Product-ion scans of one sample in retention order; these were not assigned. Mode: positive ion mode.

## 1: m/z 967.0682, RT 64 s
105.1173 ... 10.25 | 214.0716 ... 13.93 | 269.1199 ... 14.12 | 385.2579 ... 12.19 | 436.0786 ... 12.38
487.1208 ... 11.41 | 546.2430 ... 14.89 | 568.7188 ... 10.44 | 575.9615 ... 11.22 | 620.9053 ... 12.96
760.9564 ... 12.77 | 922.0091 ... 100.00 | 923.0071 ... 26.88 | 924.0099 ... 14.50

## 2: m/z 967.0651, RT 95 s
175.1284 ... 7.68 | 375.1653 ... 8.58 | 487.5074 ... 8.89 | 544.2382 ... 9.19 | 571.0018 ... 7.68
578.2399 ... 8.89 | 602.4846 ... 10.39 | 615.9476 ... 7.38 | 716.5074 ... 8.73 | 801.2543 ... 9.94
833.3038 ... 8.13 | 922.0073 ... 100.00 | 923.0018 ... 10.24 | 927.2335 ... 7.53

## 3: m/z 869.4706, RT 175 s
173.1271 ... 17.38 | 186.0930 ... 15.42 | 269.1691 ... 18.64 | 325.1896 ... 21.68 | 358.2058 ... 13.26
359.2025 ... 11.11 | 471.2608 ... 14.16 | 553.2018 ... 11.29 | 568.3452 ... 20.07 | 569.3484 ... 18.27
630.3178 ... 14.70 | 743.7711 ... 12.37 | 758.3163 ... 11.47 | 869.4690 ... 100.00

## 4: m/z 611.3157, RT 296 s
86.1054 ... 15.88 | 136.0821 ... 14.56 | 180.0658 ... 14.86 | 201.1256 ... 100.00 | 201.1564 ... 14.27
202.1258 ... 13.53 | 219.0944 ... 11.32 | 229.1199 ... 32.50 | 377.2278 ... 12.21 | 380.2374 ... 12.50
405.7257 ... 10.30 | 497.2240 ... 11.47 | 531.2345 ... 10.00 | 555.8228 ... 11.03

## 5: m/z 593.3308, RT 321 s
131.0169 ... 10.35 | 180.1032 ... 59.42 | 181.1050 ... 12.67 | 185.0883 ... 8.58 | 214.1183 ... 8.45
218.0366 ... 8.72 | 221.1619 ... 8.86 | 249.8661 ... 10.90 | 273.1647 ... 9.54 | 301.1549 ... 100.00
302.1565 ... 22.20 | 303.1692 ... 24.39 | 321.0400 ... 8.86 | 446.0102 ... 10.35

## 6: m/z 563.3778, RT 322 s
102.0607 ... 83.32 | 110.0776 ... 73.06 | 187.1520 ... 100.00 | 199.1539 ... 79.49 | 207.0600 ... 73.06
214.1270 ... 80.77 | 318.0552 ... 85.87 | 373.2771 ... 73.06 | 394.6672 ... 71.79 | 428.1700 ... 75.62
437.2545 ... 73.06 | 445.7122 ... 79.49 | 465.7276 ... 90.98 | 530.2043 ... 76.94

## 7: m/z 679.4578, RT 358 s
123.0823 ... 10.77 | 136.0724 ... 12.13 | 159.0989 ... 11.11 | 165.0760 ... 11.96 | 185.1290 ... 10.94
227.1796 ... 11.79 | 291.1235 ... 12.13 | 406.4711 ... 12.99 | 519.7927 ... 12.13 | 556.1091 ... 13.50
569.0275 ... 11.45 | 596.9741 ... 10.77 | 655.3196 ... 13.84 | 679.4586 ... 100.00

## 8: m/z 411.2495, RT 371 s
79.0531 ... 13.95 | 85.0913 ... 13.26 | 107.0931 ... 14.65 | 109.1101 ... 17.44 | 119.0928 ... 59.08
128.8419 ... 13.95 | 135.0858 ... 19.07 | 137.0061 ... 16.05 | 184.0973 ... 15.81 | 299.9192 ... 14.42
305.0218 ... 13.95 | 322.1131 ... 14.42 | 383.1427 ... 15.34 | 411.2513 ... 100.00

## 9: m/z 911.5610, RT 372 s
104.0604 ... 3.22 | 119.0929 ... 3.31 | 223.1232 ... 3.99 | 245.1721 ... 2.98 | 291.1371 ... 2.93
314.2099 ... 3.12 | 365.9550 ... 2.93 | 417.2135 ... 3.03 | 437.1922 ... 100.00 | 438.1955 ... 44.02
439.2017 ... 11.39 | 440.2039 ... 3.60 | 453.1544 ... 2.98 | 889.0172 ... 2.98

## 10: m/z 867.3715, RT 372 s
84.0877 ... 2.95 | 171.1555 ... 2.99 | 203.1028 ... 6.95 | 310.8995 ... 2.86 | 426.3088 ... 4.17
430.9758 ... 3.29 | 437.1913 ... 9.06 | 453.1666 ... 100.00 | 453.2505 ... 4.59 | 454.1695 ... 34.84
455.1676 ... 12.34 | 456.1811 ... 4.30 | 626.2072 ... 2.95 | 706.2061 ... 3.12

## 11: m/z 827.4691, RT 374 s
163.0695 ... 11.08 | 201.1250 ... 9.03 | 207.9962 ... 8.34 | 252.9073 ... 7.93 | 344.0583 ... 8.62
392.1633 ... 8.07 | 437.1906 ... 100.00 | 437.2625 ... 8.34 | 437.8446 ... 8.07 | 438.1932 ... 35.84
438.2352 ... 11.63 | 476.8348 ... 8.48 | 490.2889 ... 12.85 | 549.1878 ... 8.89

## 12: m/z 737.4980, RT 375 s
118.1079 ... 13.50 | 136.0816 ... 13.50 | 199.1874 ... 14.14 | 215.1316 ... 14.34 | 227.1794 ... 13.93
256.9316 ... 13.71 | 294.2247 ... 13.50 | 309.1624 ... 14.14 | 403.1831 ... 14.14 | 437.1886 ... 24.89
439.2017 ... 22.36 | 490.3200 ... 15.19 | 625.7839 ... 14.34 | 737.5024 ... 100.00

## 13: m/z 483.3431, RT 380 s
98.9913 ... 9.13 | 125.0148 ... 10.49 | 125.0993 ... 8.58 | 171.0903 ... 9.40 | 216.1239 ... 11.58
229.0798 ... 9.13 | 229.1640 ... 8.99 | 292.9916 ... 9.40 | 299.2547 ... 39.92 | 299.3097 ... 9.27
300.2602 ... 13.07 | 312.2535 ... 11.99 | 359.0289 ... 8.72 | 483.3433 ... 100.00

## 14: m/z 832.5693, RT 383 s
198.0565 ... 5.77 | 299.2579 ... 60.89 | 300.2616 ... 13.70 | 379.2245 ... 7.47 | 422.2664 ... 40.70
423.2679 ... 6.68 | 437.1943 ... 20.18 | 438.1898 ... 9.50 | 440.2760 ... 100.00 | 441.2824 ... 22.94
441.9347 ... 5.37 | 442.2867 ... 5.24 | 516.3011 ... 8.00 | 829.5262 ... 6.35

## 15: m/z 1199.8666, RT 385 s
104.1120 ... 4.77 | 293.6965 ... 3.99 | 415.2825 ... 94.68 | 416.2848 ... 34.16 | 417.2854 ... 4.54
433.2918 ... 15.27 | 434.2911 ... 6.56 | 495.3277 ... 6.23 | 807.5752 ... 100.00 | 808.5731 ... 75.00
809.5776 ... 19.85 | 809.6937 ... 3.39 | 809.7413 ... 3.35 | 810.5862 ... 5.64

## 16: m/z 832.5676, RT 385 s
155.0211 ... 7.74 | 299.2582 ... 40.28 | 300.2633 ... 11.25 | 379.2133 ... 7.21 | 379.2426 ... 8.62
422.2646 ... 15.31 | 423.2676 ... 7.21 | 437.1933 ... 31.74 | 437.2768 ... 8.97 | 438.2005 ... 18.30
440.2772 ... 100.00 | 441.2795 ... 20.23 | 442.2733 ... 8.97 | 516.3060 ... 6.77

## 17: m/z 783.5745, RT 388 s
195.1404 ... 31.05 | 201.1702 ... 26.76 | 206.1000 ... 17.42 | 227.1375 ... 18.43 | 293.1755 ... 19.95
337.2537 ... 32.08 | 338.2509 ... 25.51 | 355.2603 ... 100.00 | 356.2657 ... 84.33 | 357.2739 ... 64.40
358.2715 ... 32.84 | 373.2737 ... 75.00 | 374.2683 ... 20.96 | 420.8143 ... 17.18

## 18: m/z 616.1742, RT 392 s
97.1123 ... 15.34 | 104.1192 ... 14.00 | 211.1358 ... 15.58 | 287.0745 ... 13.55 | 301.2182 ... 13.32
321.9952 ... 16.25 | 325.6653 ... 14.67 | 419.2094 ... 15.34 | 463.1359 ... 13.55 | 476.0325 ... 16.48
527.1330 ... 14.67 | 557.1642 ... 36.57 | 614.1876 ... 34.77 | 616.1722 ... 100.00

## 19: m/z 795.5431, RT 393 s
101.0812 ... 13.51 | 117.1014 ... 16.82 | 134.0926 ... 15.64 | 176.1505 ... 16.82 | 214.1591 ... 13.98
254.1451 ... 15.41 | 295.2214 ... 13.04 | 462.3065 ... 12.56 | 537.8161 ... 15.88 | 680.3670 ... 18.25
691.2155 ... 13.04 | 701.0598 ... 13.51 | 791.4936 ... 13.98 | 795.5464 ... 100.00

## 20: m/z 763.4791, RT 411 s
104.1134 ... 68.99 | 187.1110 ... 13.20 | 305.2109 ... 23.38 | 365.2590 ... 12.96 | 449.2565 ... 15.52
459.2495 ... 25.68 | 496.3340 ... 28.71 | 499.1493 ... 18.75 | 515.3120 ... 28.00 | 515.8098 ... 15.52
518.3199 ... 100.00 | 519.3237 ... 29.86 | 693.2490 ... 12.96 | 760.4517 ... 13.43

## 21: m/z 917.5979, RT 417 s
266.2801 ... 13.68 | 284.2992 ... 17.52 | 339.2882 ... 39.14 | 340.2922 ... 22.51 | 417.2254 ... 13.17
419.2591 ... 13.05 | 438.2961 ... 67.77 | 439.2994 ... 30.96 | 461.2782 ... 12.92 | 462.2941 ... 30.18
480.3083 ... 100.00 | 481.3086 ... 30.44 | 482.2550 ... 34.16 | 482.3592 ... 57.91

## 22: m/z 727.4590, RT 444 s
89.0695 ... 12.79 | 198.9044 ... 14.70 | 292.2372 ... 13.98 | 293.2316 ... 16.59 | 333.2169 ... 12.32
335.1306 ... 30.57 | 351.2564 ... 16.82 | 352.2854 ... 14.22 | 357.1111 ... 13.04 | 363.2224 ... 13.27
383.9836 ... 12.79 | 408.3128 ... 14.45 | 606.6296 ... 17.30 | 727.4623 ... 100.00

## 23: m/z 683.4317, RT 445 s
76.9049 ... 13.11 | 122.0744 ... 10.76 | 185.1343 ... 12.13 | 247.1806 ... 11.55 | 260.2047 ... 13.11
263.2888 ... 13.50 | 281.2207 ... 12.33 | 302.1573 ... 18.40 | 443.2563 ... 12.52 | 451.2900 ... 15.86
511.2667 ... 13.50 | 564.2623 ... 11.55 | 604.2080 ... 11.94 | 683.4360 ... 100.00

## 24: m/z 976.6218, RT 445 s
216.0676 ... 12.34 | 341.3063 ... 42.68 | 341.9122 ... 7.58 | 342.3865 ... 7.38 | 464.3131 ... 22.85
478.3356 ... 7.48 | 482.3224 ... 100.00 | 483.3273 ... 31.54 | 496.3247 ... 7.28 | 504.3018 ... 10.01
526.3099 ... 10.01 | 537.3976 ... 11.02 | 539.2665 ... 10.01 | 599.2149 ... 6.57

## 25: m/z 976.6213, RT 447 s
236.1433 ... 9.47 | 268.7189 ... 7.31 | 341.3049 ... 42.11 | 342.3033 ... 14.50 | 343.3654 ... 7.88
464.3206 ... 19.98 | 465.3109 ... 9.13 | 482.3239 ... 100.00 | 483.3257 ... 17.92 | 526.2894 ... 11.07
526.3272 ... 10.16 | 537.3947 ... 9.70 | 538.3918 ... 8.22 | 540.2675 ... 11.76

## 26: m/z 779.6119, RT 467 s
84.0913 ... 8.45 | 175.1231 ... 9.08 | 184.0748 ... 12.10 | 200.1819 ... 8.20 | 299.7469 ... 7.82
321.2386 ... 100.00 | 322.2440 ... 48.68 | 323.2577 ... 32.67 | 324.2561 ... 13.49 | 327.2277 ... 8.33
387.2428 ... 8.83 | 393.2627 ... 9.71 | 496.3028 ... 8.45 | 777.5320 ... 16.52

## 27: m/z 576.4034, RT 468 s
86.1045 ... 29.78 | 131.0966 ... 35.36 | 145.0898 ... 30.24 | 155.1201 ... 29.30 | 184.0755 ... 70.71
184.1027 ... 34.44 | 258.1281 ... 52.10 | 265.0437 ... 40.47 | 266.1869 ... 35.36 | 285.1077 ... 29.78
371.6775 ... 29.30 | 530.2275 ... 32.57 | 558.3853 ... 39.56 | 576.4112 ... 100.00

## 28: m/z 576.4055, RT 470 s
89.0656 ... 19.82 | 102.9381 ... 18.58 | 104.1137 ... 40.55 | 145.0936 ... 20.12 | 149.0630 ... 20.12
173.1244 ... 22.91 | 184.0750 ... 68.12 | 258.1096 ... 35.60 | 264.2379 ... 18.88 | 265.0432 ... 24.46
266.0538 ... 18.88 | 459.2596 ... 21.37 | 477.2258 ... 21.37 | 576.4086 ... 100.00

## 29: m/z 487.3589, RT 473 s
159.1062 ... 14.66 | 164.9241 ... 17.11 | 182.9714 ... 12.00 | 187.0512 ... 11.55 | 217.0571 ... 13.11
227.0085 ... 11.78 | 254.1416 ... 12.89 | 274.1684 ... 13.78 | 311.1621 ... 11.55 | 369.2093 ... 11.78
371.1537 ... 15.33 | 427.2159 ... 18.01 | 467.1826 ... 12.22 | 487.3607 ... 100.00

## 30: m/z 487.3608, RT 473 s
86.1081 ... 12.21 | 119.0885 ... 9.52 | 146.0040 ... 10.59 | 202.9672 ... 9.88 | 267.1637 ... 10.77
299.1826 ... 10.24 | 300.0772 ... 12.74 | 312.1131 ... 11.49 | 315.9138 ... 9.88 | 397.2381 ... 11.31
445.2630 ... 10.59 | 457.7952 ... 13.28 | 484.3739 ... 10.41 | 487.3578 ... 100.00

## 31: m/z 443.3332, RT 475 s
99.9215 ... 18.76 | 121.1083 ... 31.86 | 123.1263 ... 18.76 | 135.1279 ... 18.52 | 145.1073 ... 17.04
173.1375 ... 21.24 | 190.1716 ... 22.72 | 225.1258 ... 17.77 | 227.1824 ... 22.72 | 281.6975 ... 20.00
290.1948 ... 19.26 | 294.2827 ... 17.53 | 441.2992 ... 24.19 | 443.3325 ... 100.00

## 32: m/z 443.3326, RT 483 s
49.9201 ... 14.64 | 94.0846 ... 13.31 | 95.0937 ... 16.63 | 97.1045 ... 13.09 | 158.1425 ... 15.52
173.1349 ... 13.96 | 187.1475 ... 13.53 | 225.1110 ... 13.31 | 227.1826 ... 13.31 | 229.1912 ... 13.75
254.1958 ... 14.20 | 277.2085 ... 14.20 | 424.4721 ... 15.52 | 443.3339 ... 100.00

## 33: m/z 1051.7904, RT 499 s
127.1307 ... 5.80 | 270.2137 ... 5.19 | 273.0837 ... 5.49 | 335.2883 ... 5.29 | 348.0115 ... 6.00
371.1642 ... 5.59 | 389.2875 ... 5.29 | 425.1687 ... 5.90 | 537.3138 ... 6.82 | 537.3927 ... 100.00
538.3972 ... 42.43 | 538.5023 ... 5.29 | 539.3986 ... 19.13 | 574.3889 ... 5.19

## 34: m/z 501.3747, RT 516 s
134.9824 ... 6.76 | 140.0707 ... 6.52 | 191.1156 ... 6.52 | 193.9759 ... 6.64 | 267.2059 ... 7.50
272.0726 ... 6.52 | 308.1504 ... 8.00 | 372.2253 ... 6.64 | 372.3289 ... 7.87 | 374.3838 ... 7.62
387.1526 ... 6.89 | 391.3174 ... 7.87 | 499.3383 ... 10.70 | 501.3735 ... 100.00

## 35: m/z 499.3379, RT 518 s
140.0779 ... 16.66 | 145.9056 ... 16.66 | 202.0367 ... 16.08 | 207.9419 ... 16.97 | 227.1255 ... 15.17
328.2207 ... 17.55 | 347.1848 ... 16.97 | 366.7881 ... 15.48 | 371.1639 ... 16.08 | 372.2174 ... 27.39
373.2386 ... 16.97 | 455.3403 ... 17.26 | 497.2749 ... 31.25 | 499.3366 ... 100.00

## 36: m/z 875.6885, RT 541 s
185.0747 ... 6.08 | 360.0503 ... 6.37 | 394.6787 ... 5.88 | 408.2680 ... 6.37 | 445.3845 ... 6.47
449.3374 ... 98.63 | 450.3400 ... 47.17 | 450.5468 ... 5.88 | 451.3421 ... 14.51 | 467.3497 ... 100.00
468.3516 ... 35.30 | 470.3502 ... 6.27 | 537.3746 ... 7.94 | 547.1910 ... 6.18

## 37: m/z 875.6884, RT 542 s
217.0426 ... 4.22 | 349.3513 ... 4.05 | 385.1489 ... 4.11 | 449.2702 ... 4.16 | 449.3386 ... 94.97
450.3430 ... 45.73 | 451.3433 ... 4.92 | 452.3590 ... 3.89 | 467.3477 ... 100.00 | 467.4362 ... 8.33
468.3500 ... 43.36 | 469.3582 ... 6.05 | 537.3965 ... 4.65 | 875.6892 ... 7.62

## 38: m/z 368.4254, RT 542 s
86.1137 ... 13.45 | 91.0613 ... 9.14 | 109.1079 ... 7.31 | 123.1219 ... 7.05 | 178.2142 ... 9.79
247.2462 ... 7.05 | 268.0645 ... 7.31 | 295.2998 ... 10.44 | 302.1953 ... 7.31 | 324.3254 ... 30.81
326.3257 ... 7.31 | 333.1876 ... 7.05 | 366.3048 ... 9.40 | 368.4218 ... 100.00

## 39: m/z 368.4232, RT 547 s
82.0804 ... 9.73 | 85.0730 ... 9.05 | 95.0937 ... 11.77 | 189.1643 ... 11.60 | 216.0365 ... 9.22
217.1980 ... 10.41 | 229.1011 ... 8.70 | 277.2515 ... 9.56 | 302.2819 ... 9.05 | 324.3261 ... 34.99
325.3243 ... 32.25 | 326.3294 ... 12.96 | 331.2168 ... 9.39 | 368.4244 ... 100.00

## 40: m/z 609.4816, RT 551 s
83.0918 ... 5.14 | 145.0928 ... 9.05 | 152.0187 ... 5.48 | 223.0933 ... 5.74 | 315.1899 ... 7.05
327.1231 ... 5.48 | 327.2281 ... 100.00 | 328.2283 ... 20.89 | 338.2755 ... 5.31 | 367.1877 ... 6.52
398.3004 ... 5.40 | 573.3549 ... 5.66 | 588.5427 ... 5.74 | 595.5418 ... 7.66

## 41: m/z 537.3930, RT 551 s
125.1416 ... 9.46 | 177.1173 ... 9.20 | 223.0993 ... 9.33 | 249.1125 ... 8.67 | 280.0219 ... 8.28
391.4001 ... 9.07 | 435.2499 ... 11.83 | 448.2588 ... 17.60 | 462.2434 ... 9.46 | 482.3069 ... 11.30
491.2977 ... 8.67 | 507.2745 ... 29.30 | 535.2684 ... 100.00 | 537.3939 ... 68.85

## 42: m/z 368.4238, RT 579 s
88.0481 ... 7.29 | 95.0907 ... 6.23 | 152.1781 ... 5.70 | 167.1458 ... 5.81 | 184.8963 ... 5.70
195.0654 ... 5.60 | 210.7517 ... 6.87 | 219.2062 ... 5.91 | 264.9007 ... 6.97 | 304.8895 ... 5.60
307.3170 ... 7.29 | 324.3274 ... 21.55 | 325.3317 ... 6.97 | 368.4244 ... 100.00

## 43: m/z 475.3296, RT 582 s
195.1432 ... 13.00 | 201.1561 ... 13.40 | 202.1243 ... 17.20 | 215.1248 ... 13.79 | 228.1357 ... 13.40
242.1592 ... 16.60 | 243.1669 ... 21.00 | 244.1678 ... 17.20 | 251.0489 ... 14.00 | 258.1863 ... 100.00
259.1897 ... 29.00 | 473.2996 ... 13.20 | 473.3497 ... 18.60 | 473.3922 ... 14.20

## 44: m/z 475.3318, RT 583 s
124.0920 ... 12.13 | 160.1132 ... 11.11 | 170.0960 ... 11.62 | 207.1057 ... 13.16 | 214.1618 ... 11.96
216.1319 ... 11.28 | 218.1861 ... 12.48 | 222.9924 ... 10.77 | 243.1615 ... 21.53 | 258.1856 ... 100.00
259.1909 ... 16.75 | 363.1954 ... 10.94 | 414.3637 ... 10.77 | 473.3480 ... 14.70

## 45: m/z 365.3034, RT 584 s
97.0750 ... 79.79 | 123.0844 ... 60.69 | 125.0259 ... 71.44 | 135.0701 ... 60.69 | 147.0145 ... 71.44
149.0265 ... 72.61 | 179.1494 ... 66.65 | 184.1699 ... 100.00 | 186.1823 ... 58.35 | 189.0137 ... 55.96
193.9703 ... 79.79 | 213.1448 ... 61.91 | 269.0970 ... 73.83 | 349.3213 ... 70.21

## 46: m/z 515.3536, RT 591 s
86.1044 ... 20.26 | 123.1307 ... 23.21 | 142.0443 ... 21.90 | 184.1348 ... 20.26 | 190.9096 ... 17.97
261.1064 ... 18.63 | 284.3058 ... 21.24 | 291.2216 ... 19.29 | 325.9916 ... 22.88 | 363.4037 ... 18.63
431.3799 ... 19.60 | 457.3614 ... 17.32 | 513.3630 ... 18.63 | 515.3509 ... 100.00

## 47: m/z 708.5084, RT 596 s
173.1216 ... 14.50 | 184.0763 ... 20.34 | 371.1624 ... 17.32 | 387.2383 ... 14.31 | 495.2629 ... 41.63
551.3251 ... 67.24 | 552.3354 ... 16.00 | 607.3885 ... 100.00 | 608.3883 ... 49.90 | 609.3910 ... 23.54
663.4489 ... 92.68 | 663.5636 ... 24.11 | 664.4572 ... 38.99 | 704.5264 ... 13.37

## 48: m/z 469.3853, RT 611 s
101.0651 ... 10.35 | 116.0604 ... 9.12 | 255.1693 ... 11.93 | 282.1747 ... 11.93 | 308.2585 ... 10.53
328.1736 ... 9.83 | 338.3668 ... 12.10 | 387.3284 ... 10.17 | 419.2456 ... 10.17 | 425.1107 ... 9.83
429.0584 ... 10.70 | 467.5564 ... 14.92 | 467.8008 ... 9.83 | 469.3854 ... 100.00

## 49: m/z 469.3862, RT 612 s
94.9096 ... 6.65 | 105.0766 ... 5.64 | 123.1219 ... 5.41 | 257.9107 ... 5.98 | 283.2644 ... 5.64
295.3168 ... 6.43 | 300.3665 ... 6.20 | 324.3357 ... 6.99 | 349.0652 ... 5.52 | 385.4258 ... 5.75
430.9466 ... 5.75 | 460.2739 ... 7.33 | 467.3824 ... 6.54 | 469.3832 ... 100.00

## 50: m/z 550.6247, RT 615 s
109.1100 ... 16.71 | 135.0125 ... 13.88 | 165.0248 ... 15.76 | 261.1066 ... 16.00 | 296.8698 ... 14.36
307.1917 ... 15.06 | 327.1916 ... 15.53 | 381.1529 ... 15.06 | 383.2553 ... 13.88 | 388.7541 ... 15.53
473.0056 ... 18.59 | 481.2816 ... 14.82 | 547.3884 ... 14.59 | 550.6273 ... 100.00

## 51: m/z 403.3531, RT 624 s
92.0693 ... 20.42 | 123.1241 ... 20.12 | 135.1210 ... 18.32 | 173.1558 ... 29.13 | 191.1130 ... 14.71
254.0309 ... 12.92 | 258.1311 ... 16.82 | 279.2010 ... 12.61 | 303.2017 ... 11.71 | 345.1175 ... 24.33
359.1873 ... 16.21 | 360.3108 ... 13.82 | 377.1815 ... 16.21 | 403.3481 ... 100.00

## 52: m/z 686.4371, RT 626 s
175.1343 ... 68.36 | 177.1198 ... 28.14 | 197.1642 ... 28.57 | 233.2079 ... 27.27 | 245.1719 ... 28.14
263.2434 ... 25.97 | 291.2149 ... 32.48 | 293.2056 ... 29.43 | 302.7101 ... 30.74 | 370.7119 ... 32.89
379.0327 ... 26.84 | 497.4454 ... 29.86 | 683.6417 ... 26.41 | 686.4374 ... 100.00

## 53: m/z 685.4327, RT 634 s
87.0562 ... 12.21 | 117.0947 ... 18.76 | 157.1092 ... 10.93 | 173.1191 ... 11.29 | 190.9053 ... 11.29
204.1640 ... 13.29 | 370.9761 ... 11.66 | 381.2962 ... 11.84 | 396.3154 ... 12.02 | 451.2771 ... 11.66
639.8501 ... 13.84 | 682.5647 ... 18.76 | 683.4354 ... 21.68 | 685.4286 ... 100.00

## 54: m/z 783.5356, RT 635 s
87.0540 ... 100.00 | 117.0948 ... 61.62 | 124.0928 ... 60.40 | 129.1149 ... 43.41 | 145.0949 ... 45.29
171.1059 ... 47.17 | 200.1283 ... 54.74 | 203.1296 ... 84.28 | 215.1461 ... 45.29 | 233.1759 ... 71.04
258.1626 ... 63.53 | 261.1706 ... 46.53 | 287.1870 ... 44.02 | 781.5393 ... 54.74

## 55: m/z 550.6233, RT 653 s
173.0616 ... 12.82 | 183.0925 ... 12.36 | 183.1786 ... 11.44 | 202.0564 ... 13.73 | 219.1003 ... 13.73
242.2086 ... 14.42 | 243.9503 ... 19.68 | 284.8289 ... 13.73 | 291.2963 ... 16.25 | 308.2726 ... 12.13
332.8602 ... 14.87 | 358.0729 ... 11.44 | 490.7471 ... 11.90 | 550.6255 ... 100.00

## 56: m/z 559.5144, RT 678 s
159.0086 ... 12.59 | 163.0028 ... 19.56 | 176.0723 ... 13.71 | 185.9005 ... 12.59 | 218.9651 ... 16.86
256.2640 ... 14.61 | 291.2626 ... 13.04 | 367.9846 ... 12.59 | 403.2353 ... 13.26 | 461.9859 ... 13.93
513.4311 ... 12.81 | 557.4467 ... 16.17 | 557.5072 ... 13.04 | 559.5161 ... 100.00

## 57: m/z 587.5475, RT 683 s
135.0034 ... 11.54 | 151.0037 ... 14.75 | 159.9702 ... 13.04 | 182.9853 ... 12.82 | 196.9638 ... 11.75
217.0723 ... 13.67 | 226.9521 ... 12.61 | 261.1680 ... 12.61 | 428.9689 ... 14.10 | 532.3448 ... 12.82
568.4687 ... 13.46 | 585.4677 ... 11.75 | 585.5144 ... 17.74 | 587.5496 ... 100.00

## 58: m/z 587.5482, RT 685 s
87.0515 ... 11.83 | 172.0827 ... 12.04 | 262.8991 ... 12.24 | 293.8707 ... 12.04 | 304.9908 ... 12.24
338.9731 ... 15.10 | 371.1606 ... 12.66 | 382.9679 ... 13.46 | 418.9861 ... 12.04 | 421.2310 ... 15.52
584.3751 ... 12.04 | 585.1971 ... 15.92 | 585.5167 ... 28.56 | 587.5483 ... 100.00

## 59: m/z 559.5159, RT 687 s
107.9794 ... 11.93 | 158.9710 ... 10.53 | 212.1190 ... 11.23 | 223.8809 ... 11.05 | 226.9474 ... 11.40
324.9304 ... 12.81 | 393.2745 ... 11.23 | 460.2528 ... 11.93 | 480.8501 ... 10.88 | 557.3801 ... 12.99
557.4375 ... 17.54 | 557.4941 ... 17.54 | 557.5473 ... 12.46 | 559.5154 ... 100.00

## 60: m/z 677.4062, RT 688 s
116.8456 ... 18.23 | 140.1250 ... 15.42 | 206.8970 ... 21.96 | 216.9256 ... 17.99 | 303.0460 ... 16.82
332.2812 ... 14.26 | 423.1012 ... 14.72 | 487.0641 ... 14.26 | 587.8683 ... 14.72 | 631.3831 ... 14.49
639.2073 ... 14.72 | 649.4047 ... 14.72 | 663.4457 ... 14.72 | 677.4069 ... 100.00

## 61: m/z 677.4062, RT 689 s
216.9202 ... 17.02 | 226.9487 ... 12.77 | 256.1643 ... 13.00 | 274.8865 ... 13.95 | 291.1742 ... 13.24
313.1640 ... 13.24 | 383.2629 ... 13.00 | 472.3615 ... 14.66 | 481.3468 ... 15.60 | 504.3189 ... 13.48
506.3298 ... 14.42 | 528.9689 ... 16.08 | 561.3383 ... 18.20 | 677.4028 ... 100.00

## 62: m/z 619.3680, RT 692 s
107.9713 ... 13.87 | 109.1102 ... 14.10 | 135.0127 ... 13.87 | 137.1366 ... 23.27 | 148.9880 ... 16.33
211.9629 ... 14.77 | 274.9925 ... 14.77 | 285.8704 ... 17.00 | 315.2753 ... 13.43 | 335.2231 ... 13.43
336.0498 ... 13.43 | 347.0669 ... 13.65 | 574.3596 ... 19.69 | 619.3629 ... 100.00

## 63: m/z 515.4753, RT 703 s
111.0955 ... 75.33 | 141.1338 ... 75.33 | 176.0723 ... 93.86 | 183.0683 ... 75.33 | 190.8685 ... 79.01
233.0654 ... 87.64 | 241.0530 ... 97.55 | 281.0974 ... 70.38 | 287.2057 ... 88.87 | 290.1305 ... 70.38
363.9763 ... 77.78 | 469.3121 ... 87.64 | 512.4269 ... 71.60 | 513.4591 ... 100.00

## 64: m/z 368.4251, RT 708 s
85.0730 ... 7.48 | 96.9302 ... 8.03 | 108.1323 ... 7.34 | 110.1256 ... 11.77 | 174.2037 ... 8.86
179.1389 ... 9.69 | 184.1647 ... 7.34 | 189.1170 ... 8.31 | 217.0867 ... 7.20 | 227.1047 ... 7.89
324.3253 ... 25.63 | 325.3348 ... 17.18 | 350.3234 ... 8.17 | 368.4255 ... 100.00

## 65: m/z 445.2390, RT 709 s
128.9682 ... 21.96 | 176.0660 ... 17.81 | 184.8963 ... 18.99 | 205.0882 ... 17.50 | 216.1065 ... 17.81
241.1178 ... 25.81 | 271.1554 ... 20.18 | 314.2202 ... 17.81 | 341.1994 ... 35.91 | 379.2883 ... 20.18
381.3351 ... 18.40 | 399.2386 ... 18.99 | 443.3395 ... 19.29 | 445.2392 ... 100.00

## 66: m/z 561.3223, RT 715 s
80.9569 ... 14.11 | 151.1499 ... 16.50 | 158.9649 ... 16.27 | 184.9800 ... 14.11 | 242.8461 ... 26.07
282.2815 ... 14.83 | 338.1548 ... 14.59 | 359.2209 ... 15.78 | 499.3802 ... 14.59 | 515.3215 ... 19.62
559.3826 ... 72.71 | 559.5153 ... 100.00 | 559.6519 ... 16.50 | 561.3233 ... 89.26

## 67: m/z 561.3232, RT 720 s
45.8989 ... 9.75 | 97.0731 ... 10.25 | 166.0990 ... 11.43 | 275.1634 ... 12.10 | 279.1923 ... 11.43
289.0176 ... 10.25 | 357.1611 ... 11.09 | 491.6855 ... 10.25 | 515.3350 ... 10.42 | 558.3855 ... 9.92
559.3779 ... 41.67 | 559.4633 ... 13.78 | 559.5144 ... 26.22 | 561.3264 ... 100.00

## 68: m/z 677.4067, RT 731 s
108.0910 ... 15.20 | 117.9806 ... 12.93 | 118.9802 ... 16.10 | 216.9432 ... 14.06 | 219.0269 ... 16.32
226.9519 ... 14.51 | 242.2737 ... 13.15 | 253.1036 ... 12.93 | 283.1141 ... 15.65 | 284.8123 ... 14.51
331.8610 ... 13.38 | 412.8763 ... 14.51 | 543.3575 ... 15.42 | 677.4044 ... 100.00

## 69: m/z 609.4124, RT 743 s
135.0091 ... 13.42 | 200.1283 ... 18.77 | 229.1399 ... 15.12 | 237.1096 ... 14.64 | 237.1402 ... 15.12
244.9478 ... 18.30 | 263.9793 ... 14.64 | 279.0845 ... 14.15 | 324.8727 ... 17.57 | 430.7484 ... 13.90
454.4920 ... 18.05 | 498.8518 ... 17.32 | 606.3972 ... 15.86 | 609.4114 ... 100.00

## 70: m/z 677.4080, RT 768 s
135.0057 ... 16.59 | 197.0808 ... 13.32 | 219.0623 ... 14.72 | 238.9654 ... 15.19 | 252.8761 ... 13.32
256.1933 ... 14.95 | 362.8589 ... 13.09 | 383.1934 ... 13.78 | 526.9554 ... 13.09 | 607.3901 ... 13.32
640.9227 ... 13.78 | 675.4472 ... 14.49 | 675.5628 ... 17.99 | 677.4072 ... 100.00

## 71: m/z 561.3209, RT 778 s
162.0531 ... 17.36 | 187.2252 ... 16.76 | 235.1698 ... 16.76 | 256.9091 ... 17.05 | 326.9935 ... 17.65
359.1342 ... 21.77 | 423.2518 ... 21.77 | 473.4418 ... 18.82 | 513.4684 ... 23.54 | 515.3328 ... 39.40
559.3805 ... 83.84 | 559.4616 ... 19.41 | 559.5189 ... 100.00 | 561.3222 ... 78.22

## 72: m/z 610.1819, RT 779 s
147.0737 ... 19.07 | 149.0505 ... 33.76 | 167.0546 ... 18.79 | 221.0839 ... 39.55 | 239.0948 ... 51.56
240.0963 ... 21.89 | 285.0106 ... 58.35 | 286.0107 ... 17.65 | 287.0076 ... 18.79 | 299.0601 ... 68.36
355.0683 ... 100.00 | 356.0737 ... 29.66 | 357.0686 ... 30.22 | 419.9946 ... 19.07

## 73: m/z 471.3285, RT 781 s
148.0020 ... 7.53 | 152.1880 ... 10.04 | 176.0634 ... 7.11 | 196.8659 ... 6.98 | 224.1159 ... 7.11
270.9231 ... 8.79 | 270.9657 ... 8.37 | 271.0377 ... 7.11 | 301.1696 ... 7.39 | 385.2270 ... 8.79
425.2956 ... 7.39 | 469.3251 ... 7.53 | 469.3880 ... 11.30 | 471.3297 ... 100.00

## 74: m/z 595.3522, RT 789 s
151.1209 ... 13.90 | 273.2645 ... 12.04 | 281.0911 ... 11.83 | 349.1288 ... 12.04 | 374.2228 ... 10.58
383.4074 ... 11.41 | 534.4977 ... 11.00 | 537.3943 ... 100.00 | 537.4799 ... 12.66 | 537.5228 ... 14.32
538.4044 ... 26.15 | 548.5134 ... 11.62 | 593.4972 ... 17.22 | 593.5408 ... 13.07

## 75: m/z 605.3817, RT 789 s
135.0103 ... 7.04 | 225.0963 ... 7.78 | 242.2925 ... 9.43 | 310.3462 ... 7.04 | 355.3403 ... 7.04
537.3940 ... 100.00 | 537.6459 ... 6.88 | 538.3956 ... 38.48 | 539.3943 ... 16.32 | 543.3023 ... 10.48
552.3516 ... 7.93 | 587.5845 ... 6.44 | 597.8879 ... 7.78 | 603.4082 ... 28.44

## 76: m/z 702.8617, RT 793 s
158.8905 ... 6.20 | 158.9674 ... 15.49 | 164.0073 ... 5.42 | 190.0960 ... 8.17 | 226.9530 ... 100.00
227.9550 ... 8.17 | 242.9451 ... 7.14 | 249.1812 ... 5.76 | 294.9353 ... 10.50 | 362.9280 ... 16.09
430.9126 ... 10.85 | 494.9652 ... 5.59 | 568.8556 ... 6.37 | 571.0101 ... 5.33

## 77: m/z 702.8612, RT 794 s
90.9854 ... 16.22 | 106.9551 ... 12.94 | 158.9693 ... 25.22 | 175.1280 ... 12.28 | 190.0885 ... 14.48
191.0879 ... 12.06 | 224.0173 ... 15.14 | 226.9538 ... 100.00 | 226.9963 ... 14.26 | 296.8658 ... 14.04
362.9282 ... 49.56 | 369.2013 ... 12.28 | 515.8787 ... 13.60 | 537.3929 ... 23.90

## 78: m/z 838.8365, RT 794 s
123.9502 ... 14.97 | 155.1049 ... 15.92 | 206.7679 ... 15.92 | 226.9544 ... 100.00 | 294.9418 ... 18.76
362.9270 ... 25.42 | 388.8357 ... 14.72 | 416.8310 ... 14.26 | 430.9082 ... 39.67 | 434.8544 ... 19.24
566.6436 ... 17.10 | 567.8983 ... 17.33 | 655.6490 ... 16.15 | 777.5891 ... 17.10

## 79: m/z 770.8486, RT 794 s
95.0916 ... 11.13 | 148.0428 ... 10.82 | 158.9687 ... 19.17 | 204.1865 ... 10.05 | 217.0657 ... 9.58
226.9531 ... 100.00 | 295.3335 ... 11.13 | 306.8916 ... 8.65 | 362.9234 ... 48.39 | 367.1150 ... 10.36
430.9113 ... 16.54 | 537.3886 ... 10.05 | 554.8289 ... 9.89 | 651.9893 ... 11.59

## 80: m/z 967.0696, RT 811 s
149.0775 ... 18.59 | 304.9416 ... 15.76 | 305.8969 ... 14.36 | 350.1578 ... 15.30 | 713.6683 ... 17.18
724.5747 ... 15.53 | 743.0009 ... 14.82 | 745.3272 ... 16.71 | 780.4196 ... 17.65 | 801.9572 ... 14.82
872.4455 ... 15.06 | 898.0126 ... 15.30 | 922.0106 ... 100.00 | 923.0178 ... 20.24

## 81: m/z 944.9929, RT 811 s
447.8926 ... 68.67 | 547.2191 ... 57.37 | 643.3093 ... 50.42 | 705.6351 ... 68.67 | 729.2589 ... 97.36
770.2242 ... 83.46 | 791.6158 ... 70.42 | 808.0427 ... 62.60 | 815.2803 ... 66.09 | 842.2270 ... 50.42
846.9584 ... 49.55 | 849.7143 ... 53.04 | 943.2206 ... 100.00 | 944.9917 ... 50.42

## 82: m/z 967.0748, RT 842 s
413.2548 ... 9.28 | 718.2585 ... 7.42 | 730.8327 ... 8.09 | 744.3021 ... 8.94 | 754.4070 ... 10.46
818.9856 ... 7.59 | 863.7195 ... 9.61 | 868.2004 ... 7.42 | 915.4076 ... 11.80 | 921.6008 ... 9.11
922.0184 ... 100.00 | 922.2355 ... 7.42 | 923.0106 ... 45.02 | 924.0253 ... 9.44

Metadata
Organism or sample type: Mus musculus
Acquired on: maXis
Method: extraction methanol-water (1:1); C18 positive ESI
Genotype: specific pathogen free
Extract: methanol-water (1:1)
Sex: female
Health: healthy
Title: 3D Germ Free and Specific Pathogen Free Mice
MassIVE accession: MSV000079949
